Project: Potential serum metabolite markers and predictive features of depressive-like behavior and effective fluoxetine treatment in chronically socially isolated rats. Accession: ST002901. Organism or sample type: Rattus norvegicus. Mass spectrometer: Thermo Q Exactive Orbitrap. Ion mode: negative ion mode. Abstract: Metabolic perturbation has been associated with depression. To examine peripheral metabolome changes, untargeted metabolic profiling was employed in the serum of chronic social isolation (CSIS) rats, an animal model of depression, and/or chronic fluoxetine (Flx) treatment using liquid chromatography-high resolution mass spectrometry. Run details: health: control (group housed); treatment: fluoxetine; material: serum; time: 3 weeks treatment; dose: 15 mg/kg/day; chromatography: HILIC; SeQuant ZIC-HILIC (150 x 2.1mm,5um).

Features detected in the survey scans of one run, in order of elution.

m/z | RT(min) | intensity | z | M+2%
374.0640 | 7.66 | 5.8e4 | - | -
80.8974 | 7.66 | 5.7e4 | - | -
93.0101 | 7.66 | 5.5e4 | - | -
345.7189 | 7.66 | 5.2e4 | - | -
345.0189 | 7.66 | 5.2e4 | - | -
279.7556 | 7.66 | 5.2e4 | - | -
347.0165 | 7.66 | 4.8e4 | - | -
309.1105 | 7.66 | 4.7e4 | - | -
208.0548 | 7.66 | 4.2e4 | - | -
251.0036 | 7.66 | 4.2e4 | - | -
100.0049 | 7.66 | 3.7e4 | - | -
319.7807 | 7.66 | 3.7e4 | - | -
215.7700 | 7.66 | 3.7e4 | - | -
253.0015 | 7.66 | 3.5e4 | - | -
226.8475 | 7.66 | 3.3e4 | - | -
200.9597 | 7.66 | 3.3e4 | - | -
358.0507 | 7.66 | 3.2e4 | - | -
242.9331 | 7.66 | 3.0e4 | - | -
396.0362 | 7.66 | 2.7e4 | - | -
134.0008 | 7.66 | 2.7e4 | - | -
198.9618 | 7.66 | 2.5e4 | - | -
122.0009 | 7.66 | 2.2e4 | - | -
94.0055 | 7.66 | 2.0e4 | - | -
198.7995 | 7.66 | 1.8e4 | - | -
152.9957 | 7.66 | 1.5e4 | - | -
73.6736 | 7.66 | 1.5e4 | - | -
300.0085 | 7.72 | 5.7e5 | 1 | 88
182.8255 | 7.72 | 5.1e5 | - | -
126.9235 | 7.72 | 4.3e5 | - | -
124.9255 | 7.72 | 3.2e5 | - | -
180.8278 | 7.72 | 2.5e5 | - | -
184.8235 | 7.72 | 2.5e5 | - | -
513.1616 | 7.72 | 1.7e5 | - | -
302.6819 | 7.72 | 1.5e5 | - | -
387.6707 | 7.72 | 1.4e5 | - | -
515.1595 | 7.72 | 1.4e5 | 1 | -
290.6951 | 7.72 | 1.3e5 | - | -
393.6640 | 7.72 | 1.2e5 | - | -
409.2358 | 7.72 | 9.1e4 | 1 | -
249.0075 | 7.72 | 8.5e4 | - | -
303.6809 | 7.72 | 7.0e4 | - | -
372.0661 | 7.72 | 6.3e4 | - | -
301.6827 | 7.72 | 5.8e4 | - | -
489.1618 | 7.72 | 4.7e4 | - | -
491.1593 | 7.72 | 4.0e4 | - | -
260.7675 | 7.72 | 3.3e4 | - | -
347.7165 | 7.72 | 3.2e4 | - | -
206.0674 | 7.72 | 2.9e4 | - | -
259.0934 | 7.72 | 2.2e4 | - | -
74.1731 | 7.72 | 2.1e4 | - | -
343.0669 | 7.72 | 1.8e4 | - | -
121.0056 | 7.72 | 1.5e4 | - | -
407.2198 | 7.72 | 1.2e4 | - | -
371.7747 | 7.77 | 5.4e5 | - | -
375.7706 | 7.77 | 5.4e5 | - | -
278.8179 | 7.77 | 4.3e5 | - | -
272.8241 | 7.77 | 4.0e5 | - | -
391.6663 | 7.77 | 3.7e5 | - | -
389.6686 | 7.77 | 3.7e5 | - | -
78.9217 | 7.77 | 3.3e5 | - | -
80.9146 | 7.77 | 3.0e5 | - | -
80.9192 | 7.77 | 2.5e5 | - | -
288.9750 | 7.77 | 1.5e5 | - | -
274.9958 | 7.77 | 1.1e5 | - | -
306.6779 | 7.77 | 1.1e5 | - | -
89.0473 | 7.77 | 1.0e5 | - | -
80.9366 | 7.77 | 9.6e4 | - | -
78.9377 | 7.77 | 8.7e4 | - | -
272.9977 | 7.77 | 6.7e4 | - | -
204.0517 | 7.77 | 6.7e4 | - | -
305.6792 | 7.77 | 5.4e4 | - | -
291.6934 | 7.77 | 3.8e4 | - | -
104.0445 | 7.77 | 3.4e4 | - | -
215.0023 | 7.77 | 2.8e4 | - | -
150.9926 | 7.77 | 1.2e4 | - | -
449.0085 | 7.82 | 5.0e5 | - | -
451.0063 | 7.82 | 4.3e5 | - | -
369.0824 | 7.82 | 3.4e5 | - | -
231.0624 | 7.82 | 7.8e4 | - | -
129.0206 | 7.82 | 7.4e4 | - | -
236.0565 | 7.82 | 6.2e4 | - | -
173.0099 | 7.82 | 5.7e4 | - | -
85.0298 | 7.82 | 2.9e4 | - | -
207.0514 | 7.88 | 5.6e5 | - | -
287.0077 | 7.88 | 3.6e5 | - | -
170.9978 | 7.88 | 3.5e5 | - | -
341.0875 | 7.88 | 2.7e5 | - | -
365.1351 | 7.88 | 2.3e5 | 1 | -
229.1559 | 7.88 | 1.8e5 | - | -
308.0774 | 7.88 | 1.3e5 | - | -
241.0932 | 7.88 | 7.8e4 | - | -
89.0019 | 7.88 | 6.6e4 | - | -
257.0779 | 7.88 | 5.7e4 | - | -
245.0929 | 7.88 | 1.8e4 | - | -
112.9870 | 7.93 | 5.4e5 | - | -
92.0351 | 7.93 | 4.8e5 | - | -
524.2777 | 7.93 | 4.7e5 | - | -
89.0227 | 7.93 | 3.2e5 | - | -
145.0153 | 7.93 | 2.8e5 | - | -
262.1294 | 7.93 | 2.7e5 | - | -
144.1041 | 7.93 | 2.0e5 | - | -
188.0935 | 7.93 | 1.7e5 | - | -
176.8181 | 7.93 | 1.5e5 | - | -
73.0296 | 7.93 | 1.4e5 | - | -
528.3095 | 7.93 | 1.2e5 | - | -
180.8138 | 7.93 | 1.0e5 | - | -
193.0358 | 7.93 | 4.8e4 | - | -
491.1336 | 7.93 | 4.7e4 | - | -
366.1226 | 7.93 | 3.7e4 | - | -
526.2939 | 7.99 | 2.1e5 | - | -
106.9820 | 7.99 | 1.9e5 | - | -
506.3248 | 7.99 | 1.7e5 | - | -
504.3094 | 7.99 | 1.4e5 | - | -
305.0546 | 7.99 | 1.2e5 | - | -
125.9922 | 7.99 | 1.1e5 | - | -
508.3409 | 7.99 | 7.4e4 | - | -
255.0805 | 7.99 | 6.7e4 | - | -
333.0498 | 7.99 | 5.7e4 | - | -
94.9816 | 7.99 | 5.6e4 | - | -
122.9771 | 7.99 | 4.9e4 | - | -
204.1245 | 7.99 | 4.8e4 | - | -
194.9975 | 7.99 | 3.0e4 | - | -
144.9245 | 7.99 | 1.8e4 | - | -
219.0513 | 7.99 | 1.1e4 | - | -
283.0781 | 8.04 | 5.6e5 | 1 | -
256.0595 | 8.04 | 5.0e5 | - | -
266.0880 | 8.04 | 4.7e5 | - | -
239.0775 | 8.04 | 3.1e5 | - | -
274.0026 | 8.04 | 2.9e5 | - | -
71.0139 | 8.04 | 1.7e5 | - | -
258.0566 | 8.04 | 1.4e5 | - | -
310.1142 | 8.04 | 1.2e5 | - | -
220.0830 | 8.04 | 1.1e5 | - | -
250.0391 | 8.04 | 7.7e4 | - | -
645.3037 | 8.04 | 7.3e4 | - | -
187.9426 | 8.04 | 5.1e4 | - | -
138.0208 | 8.04 | 4.1e4 | - | -
151.0410 | 8.04 | 4.0e4 | - | -
238.0393 | 8.04 | 3.8e4 | - | -
183.0054 | 8.04 | 3.3e4 | - | -
110.0261 | 8.04 | 3.2e4 | - | -
192.9294 | 8.04 | 3.1e4 | - | -
221.0125 | 8.04 | 2.8e4 | - | -
185.1191 | 8.04 | 2.6e4 | - | -
146.0293 | 8.04 | 2.2e4 | - | -
165.0565 | 8.04 | 2.2e4 | - | -
157.0154 | 8.04 | 2.2e4 | - | -
194.0828 | 8.04 | 2.2e4 | - | -
127.0413 | 8.04 | 2.1e4 | - | -
89.0403 | 8.04 | 1.9e4 | - | -
147.0674 | 8.04 | 1.1e4 | - | -
132.8691 | 8.10 | 4.9e5 | - | -
265.0927 | 8.10 | 4.3e5 | - | -
585.3046 | 8.10 | 4.0e5 | - | -
231.9319 | 8.10 | 3.3e5 | - | -
86.0001 | 8.10 | 3.1e5 | - | -
134.8663 | 8.10 | 2.5e5 | - | -
450.2626 | 8.10 | 2.2e5 | - | -
230.9970 | 8.10 | 2.1e5 | - | -
242.0520 | 8.10 | 2.1e5 | - | -
160.0413 | 8.10 | 2.0e5 | - | -
190.9292 | 8.10 | 1.8e5 | - | -
155.8753 | 8.10 | 1.7e5 | - | -
304.0131 | 8.10 | 1.7e5 | - | -
136.8644 | 8.10 | 1.3e5 | - | -
462.0712 | 8.10 | 1.1e5 | - | -
255.2327 | 8.10 | 9.7e4 | - | -
474.2627 | 8.10 | 8.2e4 | - | -
162.9834 | 8.10 | 6.9e4 | - | -
157.8730 | 8.10 | 6.9e4 | - | -
180.8797 | 8.10 | 6.2e4 | - | -
261.1278 | 8.10 | 6.0e4 | - | -
162.8949 | 8.10 | 5.6e4 | - | -
138.0320 | 8.10 | 5.1e4 | - | -
240.9791 | 8.10 | 5.0e4 | - | -
160.8979 | 8.10 | 4.8e4 | - | -
135.9721 | 8.10 | 4.8e4 | - | -
93.0101 | 8.10 | 4.6e4 | - | -
167.0028 | 8.10 | 4.5e4 | - | -
159.0672 | 8.10 | 4.2e4 | - | -
157.0126 | 8.10 | 4.1e4 | - | -
115.0221 | 8.10 | 3.4e4 | - | -
152.9873 | 8.10 | 3.1e4 | - | -
173.0828 | 8.10 | 2.8e4 | - | -
138.8613 | 8.10 | 2.5e4 | - | -
229.9526 | 8.10 | 2.4e4 | - | -
430.0315 | 8.10 | 2.4e4 | - | -
118.0172 | 8.10 | 2.0e4 | - | -
128.9609 | 8.10 | 1.9e4 | - | -
364.1073 | 8.10 | 1.9e4 | - | -
166.0518 | 8.10 | 1.8e4 | - | -
142.0520 | 8.10 | 1.7e4 | - | -
99.0461 | 8.10 | 1.6e4 | - | -
194.9248 | 8.10 | 1.5e4 | - | -
215.0334 | 8.15 | 4.3e5 | - | -
165.0790 | 8.15 | 2.1e5 | - | -
285.0613 | 8.15 | 1.8e5 | - | -
217.0302 | 8.15 | 1.2e5 | - | -
146.9397 | 8.15 | 7.5e4 | - | -
204.0306 | 8.15 | 4.9e4 | - | -
313.0929 | 8.15 | 3.8e4 | - | -
146.9245 | 8.15 | 1.8e4 | - | -
89.0479 | 8.21 | 8.1e4 | - | -
880.6064 | 8.21 | 6.8e4 | - | -
635.2838 | 8.21 | 4.5e4 | - | -
358.1983 | 8.21 | 1.5e4 | - | -
852.5762 | 8.27 | 5.1e5 | 1 | -
850.5610 | 8.27 | 4.7e5 | - | -
195.0516 | 8.27 | 8.5e4 | - | -
120.0137 | 8.27 | 2.7e4 | - | -
188.9339 | 8.27 | 1.3e4 | - | -
71.0139 | 8.32 | 1.9e5 | - | -
164.0723 | 8.32 | 1.4e5 | - | -
870.5866 | 8.32 | 9.6e4 | 1 | 18
261.1243 | 8.32 | 5.5e4 | - | -
171.9478 | 8.32 | 3.8e4 | - | -
188.9500 | 8.32 | 2.9e4 | - | -
868.5690 | 8.32 | 2.4e4 | - | -
144.9604 | 8.32 | 2.0e4 | - | -
244.1092 | 8.38 | 2.9e5 | - | -
816.5764 | 8.38 | 2.5e5 | 1 | -
800.5453 | 8.38 | 2.0e5 | 1 | -
792.5330 | 8.38 | 1.0e5 | 1 | -
310.0966 | 8.38 | 8.8e4 | - | -
160.0447 | 8.38 | 5.2e4 | - | -
313.1140 | 8.38 | 1.6e4 | - | -
89.0218 | 8.43 | 3.4e5 | - | -
147.0463 | 8.43 | 3.3e5 | - | -
238.1298 | 8.43 | 2.9e5 | - | -
788.5455 | 8.43 | 2.7e5 | 1 | -
184.0753 | 8.43 | 2.4e5 | - | -
776.5452 | 8.43 | 2.4e5 | - | -
846.5870 | 8.43 | 2.3e5 | 1 | -
255.0723 | 8.43 | 2.0e5 | - | -
522.2840 | 8.43 | 1.9e5 | - | -
310.0019 | 8.43 | 1.9e5 | - | -
842.5558 | 8.43 | 1.6e5 | 1 | -
774.5300 | 8.43 | 1.6e5 | - | -
324.0724 | 8.43 | 5.8e4 | - | -
232.1194 | 8.43 | 3.2e4 | - | -
92.0351 | 8.49 | 5.6e5 | - | -
238.0393 | 8.49 | 4.5e5 | - | -
520.2677 | 8.49 | 4.2e5 | 1 | -
161.0465 | 8.49 | 4.1e5 | - | -
233.0781 | 8.49 | 3.0e5 | - | -
844.5706 | 8.49 | 1.2e5 | 1 | -
790.5967 | 8.49 | 1.2e5 | - | -
89.0024 | 8.49 | 1.1e5 | - | -
225.5494 | 8.49 | 1.1e5 | - | -
524.2993 | 8.49 | 7.2e4 | - | -
816.5394 | 8.49 | 6.5e4 | 1 | -
788.5808 | 8.49 | 3.4e4 | - | -
862.5821 | 8.49 | 3.0e4 | - | -
285.0825 | 8.54 | 5.1e5 | 1 | -
313.0563 | 8.54 | 3.9e5 | - | -
248.1140 | 8.54 | 3.4e5 | - | -
144.1040 | 8.54 | 2.6e5 | - | -
188.0935 | 8.54 | 2.6e5 | - | -
111.0211 | 8.54 | 2.5e5 | 1 | -
299.0981 | 8.54 | 1.6e5 | - | -
764.5813 | 8.54 | 1.4e5 | - | -
329.1084 | 8.54 | 1.4e5 | - | -
858.5509 | 8.54 | 1.3e5 | - | -
267.0719 | 8.54 | 7.7e4 | - | -
886.5812 | 8.54 | 4.6e4 | - | -
78.9862 | 8.54 | 2.3e4 | - | -
494.2523 | 8.54 | 2.3e4 | - | -
82.0303 | 8.54 | 2.0e4 | - | -
245.0433 | 8.60 | 4.4e5 | - | -
190.0517 | 8.60 | 3.8e5 | 1 | -
132.8690 | 8.60 | 3.6e5 | - | -
144.0466 | 8.60 | 3.5e5 | - | -
75.0089 | 8.60 | 3.3e5 | - | -
239.0775 | 8.60 | 3.0e5 | - | -
220.0830 | 8.60 | 2.7e5 | - | -
157.0991 | 8.60 | 2.7e5 | - | -
144.0313 | 8.60 | 2.6e5 | - | -
137.1056 | 8.60 | 2.4e5 | - | -
131.0361 | 8.60 | 2.3e5 | - | -
134.8663 | 8.60 | 2.1e5 | - | -
116.9084 | 8.60 | 2.0e5 | - | -
247.0405 | 8.60 | 1.6e5 | - | -
272.0624 | 8.60 | 1.6e5 | - | -
182.9975 | 8.60 | 1.2e5 | - | -
335.0726 | 8.60 | 1.1e5 | - | -
131.0109 | 8.60 | 1.1e5 | - | -
161.0101 | 8.60 | 1.1e5 | - | -
457.2359 | 8.60 | 9.6e4 | - | -
306.9990 | 8.60 | 9.5e4 | - | -
340.9601 | 8.60 | 9.3e4 | - | -
342.9572 | 8.60 | 8.7e4 | - | -
874.5455 | 8.60 | 8.6e4 | - | -
253.0353 | 8.60 | 7.5e4 | - | -
85.0299 | 8.60 | 7.5e4 | - | -
178.8812 | 8.60 | 7.1e4 | - | -
367.1048 | 8.60 | 6.8e4 | - | -
152.9873 | 8.60 | 6.8e4 | - | -
89.0197 | 8.60 | 6.7e4 | - | -
172.0261 | 8.60 | 6.5e4 | - | -
308.9961 | 8.60 | 6.5e4 | - | -
293.0487 | 8.60 | 6.3e4 | - | -
382.1004 | 8.60 | 5.9e4 | - | -
193.0360 | 8.60 | 5.8e4 | - | -
201.0234 | 8.60 | 5.7e4 | - | -
120.9024 | 8.60 | 5.6e4 | - | -
262.1293 | 8.60 | 4.7e4 | - | -
125.0256 | 8.60 | 4.2e4 | - | -
180.8795 | 8.60 | 4.2e4 | - | -
599.3209 | 8.60 | 4.1e4 | - | -
265.1478 | 8.60 | 4.1e4 | - | -
433.2359 | 8.60 | 4.1e4 | - | -
162.8949 | 8.60 | 4.0e4 | - | -
157.8729 | 8.60 | 3.7e4 | - | -
114.0209 | 8.60 | 3.5e4 | - | -
205.0721 | 8.60 | 3.1e4 | - | -
151.0509 | 8.60 | 2.8e4 | - | -
232.0466 | 8.60 | 2.7e4 | - | -
285.0311 | 8.60 | 2.2e4 | - | -
236.1056 | 8.60 | 2.1e4 | - | -
89.0416 | 8.60 | 2.1e4 | - | -
127.0161 | 8.60 | 2.0e4 | - | -
362.8756 | 8.60 | 2.0e4 | - | -
111.0101 | 8.60 | 1.7e4 | - | -
118.0061 | 8.60 | 1.7e4 | - | -
140.0113 | 8.65 | 4.8e5 | - | -
116.9299 | 8.65 | 1.4e5 | - | -
297.0840 | 8.65 | 8.3e4 | - | -
163.0622 | 8.65 | 7.5e4 | - | -
116.0365 | 8.65 | 5.7e4 | - | -
193.0723 | 8.65 | 4.2e4 | - | -
175.0618 | 8.65 | 2.9e4 | - | -
99.0461 | 8.65 | 2.2e4 | - | -
89.0222 | 8.70 | 3.8e5 | - | -
230.9971 | 8.70 | 2.6e5 | - | -
118.9054 | 8.70 | 1.8e5 | - | -
89.0471 | 8.70 | 1.1e5 | - | -
278.1066 | 8.70 | 6.2e4 | - | -
187.9426 | 8.70 | 6.1e4 | - | -
96.0099 | 8.70 | 5.2e4 | - | -
162.9835 | 8.70 | 5.1e4 | - | -
89.0329 | 8.70 | 5.1e4 | - | -
227.1405 | 8.70 | 3.9e4 | - | -
166.0152 | 8.70 | 3.8e4 | - | -
172.0988 | 8.70 | 2.2e4 | - | -
189.9324 | 8.70 | 2.0e4 | - | -
86.0001 | 8.76 | 2.1e5 | - | -
315.0931 | 8.76 | 1.7e5 | - | -
150.0499 | 8.76 | 1.2e5 | - | -
133.0518 | 8.76 | 1.1e5 | - | -
66.0097 | 8.76 | 8.7e4 | - | -
121.0308 | 8.76 | 6.7e4 | - | -
240.9791 | 8.76 | 5.3e4 | - | -
89.0073 | 8.76 | 2.8e4 | - | -
338.0909 | 8.76 | 2.7e4 | - | -
135.9721 | 8.76 | 2.0e4 | - | -
171.0672 | 8.76 | 1.6e4 | - | -
855.6606 | 8.81 | 4.2e5 | 1 | -
137.1057 | 8.81 | 1.7e5 | - | -
293.1757 | 8.81 | 1.2e5 | 1 | -
270.0910 | 8.81 | 7.0e4 | - | -
122.0260 | 8.81 | 6.2e4 | - | -
131.0473 | 8.81 | 3.3e4 | - | -
112.0166 | 8.81 | 3.0e4 | - | -
829.6443 | 8.87 | 1.7e5 | - | -
773.5816 | 8.87 | 1.4e5 | - | -
831.6600 | 8.87 | 1.1e5 | - | -
116.0516 | 8.87 | 9.5e4 | - | -
803.6286 | 8.87 | 6.3e4 | - | -
140.9873 | 8.87 | 5.8e4 | - | -
775.5969 | 8.93 | 2.2e5 | 1 | -
381.1877 | 8.93 | 1.9e5 | - | -
223.0399 | 8.93 | 9.6e4 | - | -
187.0981 | 8.93 | 3.5e4 | - | -
130.0602 | 8.93 | 3.0e4 | - | -
161.0230 | 8.93 | 2.9e4 | - | -
283.0780 | 8.93 | 2.7e4 | - | -
300.0392 | 8.98 | 3.5e5 | - | -
271.0698 | 8.98 | 3.2e5 | - | -
733.5501 | 8.98 | 2.4e5 | - | -
117.0552 | 8.98 | 2.1e5 | - | -
143.0710 | 8.98 | 9.0e4 | - | -
205.0358 | 8.98 | 5.3e4 | - | -
378.2413 | 9.03 | 4.9e5 | - | -
748.4254 | 9.03 | 2.2e5 | - | -
147.0310 | 9.09 | 5.6e5 | - | -
582.3779 | 9.09 | 5.3e5 | - | -
596.3938 | 9.09 | 4.7e5 | - | -
632.3576 | 9.09 | 2.5e5 | - | -
145.0518 | 9.09 | 6.2e4 | - | -
142.0519 | 9.09 | 2.5e4 | - | -
612.3879 | 9.14 | 4.2e5 | - | -
506.3249 | 9.14 | 4.2e5 | 1 | -
266.0880 | 9.14 | 2.2e5 | - | -
62.7044 | 9.14 | 8.9e4 | - | -
60.0376 | 9.14 | 8.3e4 | - | -
279.2327 | 9.14 | 7.3e4 | - | -
328.1070 | 9.20 | 3.4e5 | - | -
256.0593 | 9.20 | 3.3e5 | - | -
227.0776 | 9.20 | 3.3e5 | - | -
608.3572 | 9.20 | 2.8e5 | - | -
